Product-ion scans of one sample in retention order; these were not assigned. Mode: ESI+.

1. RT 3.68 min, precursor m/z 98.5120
m/e: 87.0034,82.9965
Int.: 78,100

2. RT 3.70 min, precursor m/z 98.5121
m/e: 90.9467,87.0031,82.9992
Int.: 62,83,100

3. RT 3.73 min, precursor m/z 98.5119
m/e: 87.0058,77.9988
Int.: 100,19

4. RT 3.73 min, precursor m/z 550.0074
m/e: 550.0106,545.9557,539.0101,538.5038,527.9885,527.4901,526.9917,469.9713,454.9311,321.9286,308.8617,274.1365,133.9715,115.9581
Int.: 23,20,13,65,20,81,100,12,12,14,12,12,13,44

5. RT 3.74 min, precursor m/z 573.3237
m/e: 554.0383,551.4984,542.3240,472.7077,322.6677,316.1808,315.2223,315.1742,284.2071,283.1483,239.1250,207.0995,186.0882,177.0859
Int.: 22,21,24,21,27,36,22,53,23,100,23,78,19,41

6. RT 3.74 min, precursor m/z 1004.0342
m/e: 957.2521,943.9986,941.4078,912.0889,892.4622,875.7908,691.3614,679.5874,671.7972,512.8955,499.4316,424.9222,84.0774,83.0205
Int.: 11,100,12,11,13,15,15,11,10,17,10,11,13,15

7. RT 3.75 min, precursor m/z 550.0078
m/e: 539.4952,539.0005,538.5029,527.9907,527.4973,526.9935,519.0043,470.9872,433.9436,366.8173,287.0132,250.9161,133.9675,115.9583
Int.: 15,19,92,15,57,100,13,11,13,11,12,14,17,34

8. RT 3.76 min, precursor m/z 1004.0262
m/e: 1000.9630,945.0137,943.9869,920.3153,912.6526,890.5115,829.5273,727.3680,692.0894,614.3450,565.9570,548.0527,507.6949,350.0403
Int.: 15,19,100,10,12,14,12,12,11,11,18,11,25,11

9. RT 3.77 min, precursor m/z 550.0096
m/e: 545.9569,538.5134,527.9992,527.4941,526.9937,525.9940,509.4848,509.0060,470.9937,453.9151,366.7872,156.9920,133.9706,115.9571
Int.: 6,8,6,15,100,17,10,6,11,6,6,6,7,26

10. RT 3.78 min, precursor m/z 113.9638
m/e: 113.9631,108.9606
Int.: 100,7

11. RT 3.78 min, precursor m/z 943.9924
m/e: 943.9975,939.9609,849.8809,793.9719,773.9406,773.5070,566.3120,470.2743,443.7103,441.8608,420.6851,348.7910,340.0057,280.1653
Int.: 100,8,5,7,6,13,10,8,9,5,7,6,8,6

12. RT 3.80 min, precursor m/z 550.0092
m/e: 550.0139,538.5009,526.9946,526.5114,444.3293,425.7282,422.4398,416.8023,339.2328,321.9236,254.9173,250.9157,115.9586,113.9638
Int.: 15,24,100,9,8,8,11,8,8,18,8,12,26,8

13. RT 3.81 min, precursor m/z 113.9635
m/e: 113.9630,95.0164,90.9468
Int.: 100,7,9

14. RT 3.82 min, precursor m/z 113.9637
m/e: 113.9633,108.9592,102.9886,92.9518,90.9472
Int.: 100,11,3,3,6

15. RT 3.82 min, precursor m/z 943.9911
m/e: 943.9953,930.6783,863.2128,773.8279,766.2602,668.9542,659.3149,486.2557,474.8414,377.2191,354.9985,337.1529,310.1539,302.8307
Int.: 100,10,10,13,14,9,11,7,9,14,8,8,13,10

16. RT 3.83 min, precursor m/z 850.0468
m/e: 809.0040,808.0004,794.4382,776.7177,759.3346,689.3406,675.1268,638.3186,629.2730,563.9608,517.3020,308.0088,238.9530,207.9550
Int.: 12,100,14,11,16,9,10,10,14,17,11,9,10,9

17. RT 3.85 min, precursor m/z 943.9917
m/e: 943.9902,940.4794,815.4489,770.4813,688.7840,667.9575,654.7635,606.1562,564.8826,519.9141,489.3361,389.9710,281.0789,163.0833
Int.: 100,11,13,16,15,15,12,12,13,14,12,15,18,11

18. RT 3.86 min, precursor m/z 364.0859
m/e: 346.0774,339.8903,327.2058,305.0451,297.9968,256.8804,211.0673,208.8381,169.0176,167.0168,162.0910,147.0267,131.0604,99.1167
Int.: 63,22,20,26,27,22,20,19,24,100,32,22,19,20

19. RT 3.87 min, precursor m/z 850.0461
m/e: 850.0486,846.2236,813.0446,809.0063,808.0014,680.9230,675.9664,592.2042,551.8083,451.9484,431.9456,413.2227,411.9392,327.1809
Int.: 30,11,11,22,100,10,15,12,10,10,11,16,11,14

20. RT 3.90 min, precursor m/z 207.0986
m/e: 207.0967,189.1245,183.9446,178.0903,177.0884,126.9911,125.9841
Int.: 23,8,4,19,100,6,5

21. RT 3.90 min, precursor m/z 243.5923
m/e: 235.0459,226.8328,221.1125,208.1016,208.0384,207.0989,186.0734,179.1032,178.0898,177.0876,163.0026,151.1466,146.9788,113.9617
Int.: 9,12,9,12,12,92,9,10,14,100,29,19,8,11

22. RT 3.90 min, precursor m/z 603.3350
m/e: 579.7734,571.3030,539.2706,439.1178,413.2175,315.1728,301.1937,283.1525,226.1055,225.1071,207.1006,195.1000,177.0872,163.0741
Int.: 19,68,23,20,34,67,26,92,21,38,100,27,73,24

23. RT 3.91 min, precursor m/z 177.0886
m/e: 177.0912,159.0050,158.0015,150.0764,137.9216,135.9245,132.0006,103.1320,97.9666
Int.: 100,20,18,31,6,20,18,5,27

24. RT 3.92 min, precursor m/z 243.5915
m/e: 227.2015,225.1432,221.1190,207.8147,207.0989,201.9736,201.1930,193.1233,186.0324,178.9399,177.0887,155.0059
Int.: 9,10,3,2,27,7,8,16,7,7,100,11

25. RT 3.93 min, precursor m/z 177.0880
m/e: 177.0898,151.9345,136.9841,135.9300,131.0836,97.9398
Int.: 100,10,13,10,15,15

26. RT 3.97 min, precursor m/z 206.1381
m/e: 206.1367,189.1423,188.1227,183.9729,183.1804,174.1505,172.0100,170.1193,136.9317
Int.: 100,12,8,14,16,6,10,20,9

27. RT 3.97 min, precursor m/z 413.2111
m/e: 413.2071,411.2187,390.9888,372.7963,361.1148,344.9844,334.9297,334.8336,319.8556,289.8291,282.8836,222.0259,129.0526,111.1150
Int.: 100,27,31,35,36,39,22,22,37,25,40,24,35,26

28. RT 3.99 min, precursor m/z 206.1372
m/e: 206.1385,204.0045,187.0229,177.0891,175.1167,170.1172,149.0287,102.0542
Int.: 100,9,12,9,12,4,10,12

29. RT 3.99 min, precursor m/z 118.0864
m/e: 113.9701,90.9027
Int.: 100,63

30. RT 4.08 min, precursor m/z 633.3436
m/e: 601.3198,506.2426,315.1761,301.1765,301.1603,285.1627,283.1527,269.1367,239.1223,225.1088,207.1027,195.0985,177.0853,164.0767
Int.: 19,22,68,18,20,16,44,21,31,35,100,21,16,33

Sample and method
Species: Homo sapiens
Instrument: maXis
Run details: extract: methanol-water (4:1); method: C18 reverse phase, ESI positive, maXis; dentition stage: Mixed; material: saliva; clinical group: severe dental caries
Study: Children Saliva
Keywords: Saliva Childhood Caries Health
